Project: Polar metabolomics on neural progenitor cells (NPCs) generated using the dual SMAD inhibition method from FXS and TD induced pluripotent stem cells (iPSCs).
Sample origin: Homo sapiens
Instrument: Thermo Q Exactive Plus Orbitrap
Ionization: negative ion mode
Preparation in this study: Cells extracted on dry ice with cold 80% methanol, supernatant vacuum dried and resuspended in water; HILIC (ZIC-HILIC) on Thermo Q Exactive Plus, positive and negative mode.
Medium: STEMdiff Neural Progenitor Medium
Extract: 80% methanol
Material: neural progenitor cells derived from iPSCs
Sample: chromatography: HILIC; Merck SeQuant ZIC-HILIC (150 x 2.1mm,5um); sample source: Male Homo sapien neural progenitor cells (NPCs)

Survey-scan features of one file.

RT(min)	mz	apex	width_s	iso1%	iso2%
4.11	211.073	6.8e5	14	-	-
4.11	109.003	3.7e5	4	-	-
4.11	174.041	3.1e5	14	-	-
4.11	126.018	2.4e5	16	-	-
4.11	166.025	2.1e5	27	-	-
4.11	214.109	2.0e5	11	-	-
4.11	163.025	2.0e5	13	-	-
4.11	182.056	1.8e5	17	-	-
4.11	181.072	1.7e5	9	-	-
4.11	175.098	1.6e5	14	-	-
4.11	163.069	1.5e5	10	-	-
4.11	153.041	1.5e5	7	-	-
4.11	195.052	1.4e5	10	-	-
4.11	167.045	1.4e5	16	-	-
4.11	207.052	1.4e5	10	-	-
4.11	103.029	1.3e5	11	-	-
4.11	120.032	1.3e5	6	-	-
4.12	326.066	1.6e5	28	-	-
4.14	228.089	8.3e5	6	13	-
4.14	155.035	7.7e5	10	-	-
4.14	255.100	5.6e5	5	-	-
4.14	230.104	5.0e5	6	-	-
4.14	241.084	5.0e5	6	-	-
4.14	226.073	4.8e5	6	-	-
4.14	218.068	4.7e5	16	-	-
4.14	229.084	4.7e5	6	-	-
4.14	227.105	4.5e5	3	-	-
4.14	242.105	4.5e5	6	-	-
4.14	230.068	4.0e5	5	-	-
4.14	224.094	3.9e5	6	-	-
4.14	144.019	3.9e5	11	-	-
4.14	232.084	3.9e5	6	-	-
4.14	223.073	3.7e5	6	-	-
4.14	227.068	3.4e5	5	-	-
4.14	252.100	3.4e5	6	-	-
4.14	119.043	3.4e5	11	-	-
4.14	240.089	3.3e5	6	-	-
4.14	215.068	3.2e5	11	-	-
4.14	253.084	3.1e5	6	-	-
4.14	257.116	3.0e5	6	-	-
4.14	186.041	3.0e5	7	-	-
4.14	282.111	3.0e5	3	-	-
4.14	215.057	2.8e5	11	-	-
4.14	242.068	2.7e5	3	-	-
4.14	206.068	2.7e5	14	-	-
4.14	246.099	2.7e5	3	-	-
4.14	267.100	2.7e5	6	-	-
4.14	238.084	2.6e5	5	-	-
4.14	268.096	2.5e5	3	-	-
4.14	181.051	2.5e5	9	-	-
4.14	239.068	2.5e5	4	-	-
4.14	226.084	2.4e5	6	-	-
4.14	270.111	2.3e5	3	-	-
4.14	188.082	2.3e5	9	-	-
4.14	254.105	2.3e5	4	-	-
4.14	296.127	2.2e5	3	-	-
4.14	278.116	2.2e5	6	-	-
4.14	258.100	2.2e5	4	-	-
4.14	201.041	2.1e5	11	-	-
4.14	188.046	2.1e5	9	-	-
4.14	273.111	2.0e5	6	-	-
4.14	257.079	2.0e5	9	-	-
4.14	280.095	2.0e5	4	-	-
4.14	174.030	1.9e5	18	-	-
4.14	281.116	1.8e5	6	-	-
4.14	283.096	1.8e5	4	-	-
4.14	238.073	1.8e5	4	-	-
4.14	235.074	1.8e5	6	-	-
4.14	221.068	1.7e5	5	-	-
4.14	263.105	1.7e5	3	-	-
4.14	245.115	1.7e5	9	-	-
4.14	285.111	1.7e5	9	-	-
4.14	312.122	1.6e5	4	-	-
4.14	276.100	1.6e5	4	-	-
4.14	245.079	1.6e5	6	-	-
4.14	284.127	1.6e5	4	-	-
4.14	250.084	1.6e5	10	-	-
4.14	129.045	1.5e5	9	-	-
4.14	217.109	1.5e5	9	-	-
4.14	229.073	1.5e5	10	-	-
4.14	265.084	1.4e5	4	-	-
4.14	254.079	1.4e5	4	-	-
4.14	228.052	1.4e5	4	-	-
4.14	235.083	1.4e5	6	-	-
4.14	309.122	1.4e5	4	-	-
4.14	236.078	1.4e5	4	-	-
4.14	305.127	1.3e5	4	-	-
4.14	233.104	1.3e5	6	-	-
4.14	298.106	1.3e5	4	-	-
4.16	394.067	3.5e5	10	15	8
4.19	464.195	2.2e5	20	-	-
4.21	74.023	9.3e5	9	-	-
4.21	79.955	2.1e5	13	-	-
4.21	139.061	2.1e5	84	-	-
4.21	126.055	1.5e5	7	-	-
4.21	431.189	1.4e5	25	23	-
4.21	498.041	2.0e5	18	29	-
4.23	260.094	6.7e5	21	15	-
4.24	463.192	1.1e6	20	-	-
4.24	304.084	2.7e5	20	-	-
4.26	222.105	2.0e5	17	26	-
4.28	220.112	2.6e5	7	-	-
4.28	220.110	1.6e5	3	-	-
4.28	245.079	1.4e5	17	-	-
4.30	439.212	1.1e6	16	-	-
4.31	410.113	4.0e5	14	-	-
4.33	152.046	1.3e6	14	-	-
4.33	185.083	1.2e6	14	-	-
4.33	161.082	1.2e6	26	-	-
4.33	214.073	1.2e6	17	-	-
4.33	135.030	1.2e6	13	-	-
4.33	120.019	1.2e6	13	-	-
4.33	200.094	1.2e6	13	-	-
4.33	74.023	1.2e6	61	-	-
4.33	191.057	1.1e6	13	-	-
4.33	201.078	1.1e6	18	-	-
4.33	188.057	1.1e6	13	-	-
4.33	117.020	1.0e6	13	-	-
4.33	119.060	1.0e6	13	-	-
4.33	174.066	1.0e6	13	-	-
4.33	159.030	9.7e5	13	-	-
4.33	147.030	9.6e5	13	-	-
4.33	166.061	9.3e5	43	-	-
4.33	174.078	8.8e5	18	-	-
4.33	228.089	8.7e5	6	-	-
4.33	212.094	8.7e5	43	-	-
4.33	203.093	7.8e5	14	-	-
4.33	89.013	7.6e5	18	-	-
4.33	177.041	7.5e5	14	-	-
4.33	158.035	7.3e5	13	-	-
4.33	162.030	7.2e5	18	-	-
4.33	169.051	7.1e5	17	-	-
4.33	151.061	7.1e5	13	-	-
4.33	155.035	7.0e5	13	-	-
4.33	211.073	7.0e5	18	-	-
4.33	135.019	7.0e5	14	-	-
4.33	137.046	6.9e5	11	-	-
4.33	199.073	6.8e5	17	-	-
4.33	185.046	6.8e5	13	-	-
4.33	97.003	6.7e5	13	-	-
4.33	229.084	6.4e5	5	-	-
4.33	239.105	6.4e5	13	-	-
4.33	230.104	6.3e5	12	-	-
4.33	243.100	6.3e5	12	-	-
4.33	199.062	6.2e5	18	-	-
4.33	176.082	6.1e5	20	-	-
4.33	255.100	5.7e5	12	-	-
4.33	226.073	5.6e5	5	-	-
4.33	94.040	5.5e5	13	-	-
4.33	176.057	5.4e5	18	-	-
4.33	242.105	5.3e5	13	-	-
4.33	223.073	5.2e5	5	-	-
4.33	172.070	5.2e5	13	-	-
4.33	100.998	5.2e5	10	-	-
4.33	232.084	5.2e5	5	6	-
4.33	123.030	5.1e5	13	-	-
4.33	187.073	5.1e5	11	-	-
4.33	109.003	5.0e5	11	-	-
4.33	201.089	5.0e5	28	-	-
4.33	215.094	4.6e5	11	-	-
4.33	182.046	4.6e5	14	-	-
4.33	146.046	4.6e5	11	-	-
4.33	141.029	4.5e5	18	-	-
4.33	168.041	4.4e5	13	-	-
4.33	230.068	4.4e5	6	-	-
4.33	149.035	4.4e5	14	-	-
4.33	224.094	4.4e5	13	-	-
4.33	158.054	4.3e5	13	-	-
4.33	164.065	4.2e5	11	-	-
4.33	252.100	4.2e5	12	-	-
4.33	172.051	4.1e5	17	-	-
4.33	269.116	4.1e5	5	-	-
4.33	189.041	4.1e5	14	-	-
4.33	217.073	4.1e5	13	-	-
4.33	136.014	4.0e5	14	-	-
4.33	257.116	4.0e5	11	-	-
4.33	72.992	3.9e5	11	-	-
4.33	144.019	3.8e5	13	-	-
4.33	126.030	3.8e5	13	-	-
4.33	149.082	3.8e5	13	-	-
4.33	152.082	3.7e5	14	-	-
4.33	207.088	3.7e5	23	-	-
4.33	227.105	3.6e5	13	-	-
4.33	124.014	3.6e5	14	-	-
4.33	244.084	3.5e5	14	-	-
4.33	174.041	3.5e5	13	-	-
4.33	186.041	3.5e5	11	-	-
4.33	137.054	3.5e5	11	-	-
4.33	190.062	3.4e5	41	-	-
4.33	168.077	3.4e5	11	-	-
4.33	112.003	3.4e5	6	-	-
4.33	226.084	3.3e5	3	-	-
4.33	227.068	3.3e5	5	-	-
4.33	126.018	3.3e5	11	-	-
4.33	155.045	3.3e5	20	-	-
4.33	123.066	3.3e5	13	-	-
4.33	108.032	3.3e5	21	-	-
4.33	220.084	3.2e5	4	-	-
4.33	192.077	3.2e5	11	-	-
4.33	246.100	3.2e5	5	-	-
